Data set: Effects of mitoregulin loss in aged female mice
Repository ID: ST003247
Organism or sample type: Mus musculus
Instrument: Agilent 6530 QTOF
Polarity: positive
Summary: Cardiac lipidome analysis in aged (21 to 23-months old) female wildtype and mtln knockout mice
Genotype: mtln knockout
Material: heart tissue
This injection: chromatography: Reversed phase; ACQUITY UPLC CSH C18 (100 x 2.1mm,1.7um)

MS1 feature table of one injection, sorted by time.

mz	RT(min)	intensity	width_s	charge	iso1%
206.174	0.77	1.7e4	9	-	-
390.249	0.77	1.3e4	11	1	22
193.139	0.77	1.2e4	14	2	20
114.066	0.77	1.2e4	14	-	-
136.049	0.77	1.1e4	14	-	-
673.428	0.77	1.1e4	9	1	36
285.128	0.77	1.1e4	5	-	-
146.117	0.77	8.5e3	6	-	-
490.265	0.77	7.3e3	11	1	27
147.076	0.77	6.6e3	9	-	-
218.138	0.77	6.6e3	6	-	-
387.228	0.77	6.3e3	11	2	52
241.154	0.77	4.7e3	5	-	-
176.127	0.77	3.4e3	11	-	-
140.067	0.77	2.8e3	9	-	-
301.102	0.77	2.4e3	4	-	-
309.188	0.77	1.8e3	9	-	-
116.070	0.77	1.7e3	9	-	-
184.094	0.78	7.7e3	5	-	-
306.213	0.78	7.4e3	10	1	27
499.372	0.78	7.3e3	9	1	37
152.021	0.78	6.6e3	12	-	-
523.318	0.78	4.7e3	6	1	27
369.767	0.78	4.7e3	11	2	49
232.155	0.78	4.4e3	11	-	-
102.091	0.78	4.2e3	9	-	-
137.050	0.78	2.6e3	12	-	-
432.171	0.78	2.5e3	4	-	-
207.174	0.78	2.5e3	6	-	-
193.639	0.78	2.5e3	7	-	-
286.718	0.78	2.2e3	8	-	-
192.157	0.78	2.2e3	7	-	-
251.137	0.78	2.2e3	4	-	-
446.239	0.78	2.1e3	7	-	-
507.329	0.78	2.1e3	4	-	-
223.487	0.78	1.9e3	5	-	-
397.305	0.78	1.9e3	5	-	-
478.807	0.79	1.5e4	12	2	62
200.068	0.79	1.3e4	6	-	-
267.114	0.79	7.6e3	9	-	-
156.041	0.79	7.2e3	10	-	-
354.169	0.79	6.2e3	7	-	-
773.443	0.79	6.1e3	11	1	47
667.357	0.79	5.5e3	6	1	43
233.078	0.79	5.0e3	13	-	-
806.495	0.79	5.0e3	6	1	50
256.199	0.79	4.5e3	6	-	-
294.193	0.79	2.7e3	8	-	-
528.221	0.79	2.4e3	5	-	-
762.469	0.79	1.9e3	5	-	-
371.253	0.79	1.8e3	6	-	-
296.066	0.79	1.7e3	6	-	-
511.405	0.80	6.1e3	4	1	33
286.193	0.80	4.1e3	6	-	-
384.179	0.80	3.0e3	9	-	-
130.049	0.80	2.9e3	9	-	-
298.098	0.80	2.5e3	9	-	-
166.086	0.80	2.4e3	6	-	-
263.140	0.82	1.6e4	7	-	-
106.086	0.82	1.5e4	10	-	-
528.817	0.82	8.9e3	14	1	29
868.553	0.82	8.2e3	9	1	48
391.779	0.82	6.8e3	11	-	-
338.201	0.82	6.4e3	8	-	-
394.236	0.82	6.4e3	14	2	42
787.459	0.82	6.2e3	12	1	45
593.321	0.82	4.8e3	8	-	-
292.246	0.82	3.7e3	9	-	-
956.605	0.82	3.5e3	11	1	58
950.535	0.82	3.4e3	8	-	-
256.093	0.82	3.3e3	18	-	-
270.205	0.82	3.1e3	9	-	-
642.253	0.82	2.8e3	8	-	-
622.377	0.82	2.7e3	8	-	-
305.533	0.82	2.5e3	13	-	-
472.255	0.82	2.2e3	10	-	-
309.126	0.82	2.2e3	4	-	-
1056.619	0.82	2.0e3	9	-	-
507.321	0.82	2.0e3	4	-	-
730.457	0.82	1.9e3	4	-	-
498.210	0.83	2.3e4	9	1	26
279.116	0.83	2.0e4	9	1	19
1007.688	0.83	8.4e3	11	1	57
621.381	0.83	7.9e3	11	-	-
397.795	0.83	6.8e3	14	2	49
604.296	0.83	6.4e3	9	1	38
482.237	0.83	4.4e3	11	-	-
309.537	0.83	4.4e3	14	3	52
482.331	0.83	4.3e3	15	2	51
362.247	0.83	3.6e3	6	-	-
184.168	0.83	3.5e3	11	-	-
260.188	0.83	3.4e3	9	-	-
449.254	0.83	2.3e3	4	-	-
220.118	0.83	2.0e3	7	-	-
1089.670	0.83	1.8e3	4	-	-
474.269	0.84	1.1e4	9	1	32
416.227	0.84	8.5e3	9	-	-
352.244	0.84	8.2e3	14	-	-
376.267	0.84	6.0e3	14	-	-
242.087	0.84	4.6e3	14	-	-
328.213	0.84	4.6e3	8	-	-
570.388	0.84	3.1e3	14	-	-
542.244	0.84	2.5e3	7	-	-
331.230	0.84	2.4e3	4	-	-
253.101	0.84	2.2e3	8	-	-
357.105	0.84	2.2e3	7	-	-
506.806	0.84	2.1e3	8	-	-
321.894	0.84	2.1e3	9	-	-
337.572	0.84	2.1e3	10	-	-
681.374	0.84	2.0e3	5	-	-
480.307	0.84	1.9e3	7	-	-
492.260	0.85	1.4e4	9	1	30
392.243	0.85	8.0e3	7	-	-
264.202	0.85	7.1e3	14	-	-
263.686	0.85	6.0e3	14	-	-
321.128	0.85	5.7e3	14	-	-
413.934	0.85	4.4e3	16	3	91
447.277	0.85	3.7e3	20	-	-
1095.739	0.85	3.6e3	12	1	69
549.881	0.85	3.3e3	14	-	-
329.210	0.85	2.6e3	5	-	-
307.211	0.85	2.2e3	4	-	-
333.164	0.85	2.2e3	4	-	-
327.050	0.85	1.8e3	4	-	-
366.254	0.86	1.1e4	16	3	44
757.448	0.86	1.1e4	10	1	45
535.824	0.86	1.0e4	15	2	63
254.095	0.86	8.6e3	21	-	-
384.583	0.86	6.7e3	16	-	-
448.232	0.86	5.9e3	9	-	-
1064.565	0.86	3.9e3	11	1	56
228.230	0.86	3.6e3	5	-	-
149.070	0.86	2.7e3	8	-	-
284.183	0.86	2.6e3	8	-	-
1070.635	0.86	2.5e3	7	-	-
540.265	0.86	2.1e3	9	-	-
352.582	0.86	2.1e3	6	-	-
541.354	0.86	2.0e3	11	-	-
409.245	0.86	1.9e3	4	-	-
572.272	0.86	1.8e3	4	-	-
925.432	0.86	1.7e3	4	-	-
920.523	0.87	1.7e4	7	1	52
926.594	0.87	1.4e4	13	1	57
781.388	0.87	1.3e4	10	1	45
207.056	0.87	1.1e4	6	-	-
428.229	0.87	7.6e3	10	-	-
337.105	0.87	6.8e3	11	-	-
444.247	0.87	5.6e3	13	2	41
379.228	0.87	5.6e3	11	2	47
343.219	0.87	4.6e3	14	-	-
670.907	0.87	4.4e3	16	-	-
887.476	0.87	4.3e3	11	-	-
310.204	0.87	3.8e3	11	-	-
263.936	0.87	3.6e3	16	-	-
125.014	0.87	3.3e3	9	-	-
876.498	0.87	3.1e3	5	-	-
299.148	0.87	2.3e3	3	-	-
296.183	0.87	2.1e3	4	-	-
1054.722	0.87	2.1e3	8	-	-
982.584	0.87	2.1e3	11	-	-
838.542	0.89	2.3e4	9	1	46
399.593	0.89	1.7e4	15	3	44
611.391	0.89	1.5e4	11	-	-
404.267	0.89	1.1e4	18	-	-
549.378	0.89	1.1e4	14	-	-
342.876	0.89	7.0e3	16	-	-
279.195	0.89	6.8e3	9	-	-
699.407	0.89	6.6e3	12	-	-
528.375	0.89	5.1e3	14	-	-
904.549	0.89	4.3e3	8	1	54
209.063	0.89	4.2e3	4	-	-
613.395	0.89	3.9e3	13	-	-
765.415	0.89	3.3e3	7	-	-
329.063	0.89	3.2e3	8	-	-
251.117	0.89	2.9e3	4	-	-
536.827	0.89	2.6e3	15	-	-
402.282	0.89	2.4e3	7	-	-
492.801	0.89	2.3e3	23	-	-
428.299	0.89	2.3e3	6	-	-
409.241	0.89	2.2e3	12	-	-
422.265	0.89	2.0e3	6	-	-
426.782	0.89	1.9e3	6	-	-
135.080	0.89	1.8e3	9	-	-
468.199	0.90	1.7e4	7	-	-
365.920	0.90	1.7e4	16	-	-
1195.756	0.90	7.5e3	11	1	70
421.277	0.90	7.5e3	12	-	-
612.241	0.90	7.2e3	8	1	33
314.229	0.90	6.5e3	9	-	-
280.188	0.90	6.5e3	11	-	-
342.261	0.90	4.6e3	9	-	-
237.104	0.90	4.5e3	14	-	-
310.201	0.90	4.3e3	9	-	-
406.293	0.90	3.8e3	22	-	-
288.216	0.90	3.1e3	10	-	-
334.231	0.90	2.7e3	9	-	-
264.707	0.90	2.4e3	11	-	-
447.607	0.90	2.3e3	12	-	-
506.278	0.90	2.2e3	4	-	-
341.244	0.90	2.2e3	7	-	-
408.275	0.90	2.1e3	4	-	-
159.065	0.90	2.0e3	7	-	-
388.242	0.91	2.0e4	11	-	-
576.370	0.91	1.5e4	14	2	68
620.397	0.91	7.9e3	16	2	69
515.344	0.91	6.3e3	11	-	-
511.375	0.91	3.9e3	13	-	-
391.010	0.91	3.8e3	9	-	-
404.600	0.91	3.8e3	20	-	-
126.102	0.91	2.5e3	12	-	-
755.431	0.91	2.3e3	14	-	-
888.477	0.91	2.3e3	6	-	-
596.270	0.91	2.0e3	3	-	-
606.287	0.91	1.7e3	3	-	-
574.285	0.92	2.4e4	10	1	32
403.931	0.92	1.1e4	19	-	-
469.328	0.92	7.7e3	14	1	40
612.390	0.92	5.6e3	23	-	-
670.406	0.92	5.3e3	17	1	64
533.368	0.92	4.7e3	14	2	56
423.258	0.92	2.6e3	10	-	-
112.086	0.92	2.4e3	14	-	-
433.265	0.92	2.4e3	11	-	-
362.233	0.92	2.3e3	4	-	-
510.235	0.92	2.1e3	6	-	-
277.103	0.93	6.9e3	10	-	-
405.795	0.93	6.2e3	21	-	-
581.379	0.93	5.2e3	10	1	43
216.192	0.93	3.9e3	10	-	-
393.244	0.93	3.7e3	23	-	-
200.163	0.93	3.4e3	6	-	-
465.302	0.93	3.0e3	9	-	-
484.826	0.93	2.6e3	20	-	-
593.333	0.93	2.4e3	4	-	-
282.146	0.95	1.3e4	9	-	-
257.682	0.95	7.6e3	15	-	-
539.385	0.95	3.8e3	16	2	69
200.165	0.95	3.1e3	11	-	-
466.273	0.95	2.7e3	7	-	-
881.552	0.95	2.7e3	9	-	-
456.187	0.95	2.3e3	5	-	-
378.223	0.95	2.2e3	11	-	-
299.704	0.95	2.1e3	5	-	-
321.223	0.96	1.8e4	9	2	37
171.148	0.96	1.2e4	7	-	-
471.187	0.96	1.1e4	11	1	31
329.205	0.96	4.1e3	16	-	-
625.440	0.96	3.7e3	11	-	-
597.408	0.96	3.4e3	10	-	-
294.130	0.96	2.8e3	5	-	-
785.479	0.96	2.1e3	6	-	-
419.274	0.96	2.0e3	6	-	-
478.279	0.96	2.0e3	5	-	-
236.164	0.96	1.9e3	5	-	-
502.301	0.97	6.3e3	9	-	-
214.179	0.97	4.8e3	11	-	-
299.209	0.97	4.0e3	7	-	-
377.255	0.97	2.9e3	16	-	-
422.930	0.97	2.8e3	12	-	-
658.399	0.97	2.5e3	21	-	-
490.273	0.97	2.0e3	4	-	-
685.457	0.97	2.0e3	4	-	-
520.818	0.98	1.4e4	11	2	65
517.355	0.98	6.9e3	13	2	59
374.223	0.98	3.9e3	6	-	-
798.524	0.98	3.7e3	35	-	-
252.081	0.98	2.7e3	4	-	-
592.840	0.98	2.3e3	14	-	-
746.440	0.98	2.0e3	15	-	-
495.337	0.98	1.8e3	3	-	-
796.532	0.99	2.4e4	24	-	-
429.237	0.99	1.6e4	10	2	38
585.836	0.99	8.0e3	14	1	25
677.413	0.99	7.0e3	16	2	79
1040.627	0.99	5.4e3	10	1	62
1309.788	0.99	4.8e3	11	1	73
235.171	0.99	4.7e3	14	-	-
451.945	0.99	3.8e3	17	-	-
895.420	0.99	3.4e3	6	-	-
398.286	0.99	2.4e3	11	-	-
437.269	1.01	2.2e4	12	3	73
857.465	1.01	1.8e4	10	1	49
751.379	1.01	1.4e4	6	1	41
657.398	1.01	7.4e3	18	-	-
467.148	1.01	3.4e3	5	-	-
394.242	1.01	2.9e3	7	-	-
752.506	1.01	2.7e3	26	-	-
1026.611	1.02	2.4e4	18	1	55
235.090	1.02	1.3e4	10	-	-
735.406	1.02	5.8e3	7	1	49
422.596	1.02	3.4e3	14	-	-
390.592	1.02	3.3e3	9	-	-
166.046	1.02	3.2e3	5	-	-
503.162	1.02	2.5e3	9	-	-
633.388	1.03	6.6e3	14	2	66
267.156	1.03	5.9e3	8	-	-
814.547	1.03	2.4e3	8	-	-
626.430	1.03	2.3e3	6	-	-
451.266	1.03	2.2e3	4	-	-
229.195	1.04	1.4e4	9	-	-
1121.721	1.04	7.0e3	9	1	68
292.195	1.04	7.0e3	7	-	-
292.444	1.04	4.3e3	11	-	-
193.151	1.04	3.8e3	7	-	-
1209.771	1.04	3.5e3	20	1	66
343.225	1.04	3.0e3	5	-	-
800.526	1.04	2.3e3	4	-	-
547.885	1.04	2.2e3	17	-	-
328.285	1.04	2.1e3	5	-	-
508.996	1.04	2.0e3	16	-	-
374.580	1.05	2.2e4	10	3	69
391.227	1.05	7.0e3	11	-	-
212.164	1.05	5.4e3	18	-	-
471.073	1.05	5.3e3	11	-	-
323.724	1.05	3.7e3	14	-	-
473.072	1.05	3.1e3	11	-	-
449.294	1.05	2.1e3	6	-	-
249.107	1.05	2.0e3	5	-	-
430.962	1.06	2.4e4	16	-	-
645.939	1.06	1.7e4	24	2	83
334.982	1.06	5.4e3	12	-	-
582.871	1.06	5.2e3	11	-	-
613.398	1.06	4.4e3	10	-	-
211.169	1.06	4.2e3	11	-	-
392.233	1.06	3.7e3	7	-	-
361.245	1.06	2.8e3	12	-	-
479.645	1.06	2.7e3	18	-	-
416.769	1.06	2.5e3	6	-	-
423.305	1.06	2.3e3	5	-	-
253.166	1.08	1.7e4	9	2	28
431.631	1.08	8.7e3	15	-	-
328.211	1.08	6.3e3	17	-	-
415.769	1.08	4.7e3	7	-	-
508.327	1.08	4.5e3	18	-	-
370.491	1.08	4.1e3	18	-	-
690.968	1.08	3.8e3	28	-	-
542.000	1.08	2.9e3	15	-	-
274.186	1.08	2.8e3	14	-	-
175.147	1.08	2.5e3	4	-	-
375.585	1.08	2.5e3	9	-	-
236.084	1.09	1.9e4	6	-	-
547.355	1.09	1.1e4	8	-	-
334.732	1.09	1.1e4	13	-	-
647.368	1.09	5.2e3	9	-	-
549.361	1.09	5.2e3	6	-	-
654.361	1.09	3.4e3	7	-	-
283.174	1.09	3.4e3	9	-	-
324.192	1.09	3.4e3	6	-	-
231.153	1.09	3.1e3	7	-	-
345.488	1.09	3.0e3	12	-	-
649.369	1.09	2.9e3	6	-	-
648.382	1.09	2.7e3	9	-	-
493.652	1.10	2.4e4	16	3	83
459.298	1.10	1.4e4	6	-	-
498.324	1.10	1.1e4	13	1	25
746.981	1.10	8.9e3	33	2	93
669.456	1.10	8.8e3	27	-	-
297.107	1.10	7.0e3	6	1	29
376.763	1.10	6.4e3	32	-	-
240.194	1.10	4.4e3	9	-	-
432.783	1.10	4.2e3	5	-	-
373.995	1.10	2.2e3	10	-	-
230.655	1.10	2.2e3	3	-	-
812.521	1.10	2.0e3	7	-	-
224.125	1.11	2.1e4	9	1	15
739.973	1.11	2.1e4	14	2	90
461.287	1.11	9.0e3	4	-	-
478.976	1.11	6.3e3	17	-	-
470.793	1.11	5.7e3	18	2	59
742.422	1.11	3.7e3	9	-	-
237.093	1.11	3.6e3	6	-	-
541.666	1.11	3.3e3	14	-	-
448.792	1.11	3.2e3	29	-	-
431.966	1.11	3.0e3	14	-	-
454.816	1.11	3.0e3	8	-	-
761.986	1.11	2.7e3	18	2	98
864.557	1.11	2.2e3	9	-	-
477.806	1.11	2.1e3	9	-	-
626.417	1.11	2.1e3	7	2	75
344.211	1.12	1.5e4	23	-	-
341.089	1.12	1.1e4	7	1	25
717.960	1.12	4.7e3	19	2	94
323.474	1.12	4.1e3	14	-	-
370.743	1.12	3.6e3	16	-	-
546.673	1.12	2.4e3	27	-	-
335.234	1.12	2.2e3	7	-	-
483.983	1.12	1.8e3	4	-	-
924.615	1.14	1.2e4	11	1	54
498.659	1.14	9.7e3	13	3	61
360.577	1.14	6.5e3	9	3	65
186.058	1.14	6.0e3	15	-	-
263.122	1.14	5.9e3	9	-	-
386.281	1.14	4.3e3	6	-	-
508.662	1.14	3.9e3	18	-	-
534.835	1.14	3.7e3	9	2	73
785.478	1.14	3.4e3	8	1	57
308.878	1.14	2.7e3	5	3	89
940.575	1.14	2.6e3	23	-	-
401.200	1.14	2.5e3	3	-	-
563.335	1.14	2.4e3	4	-	-
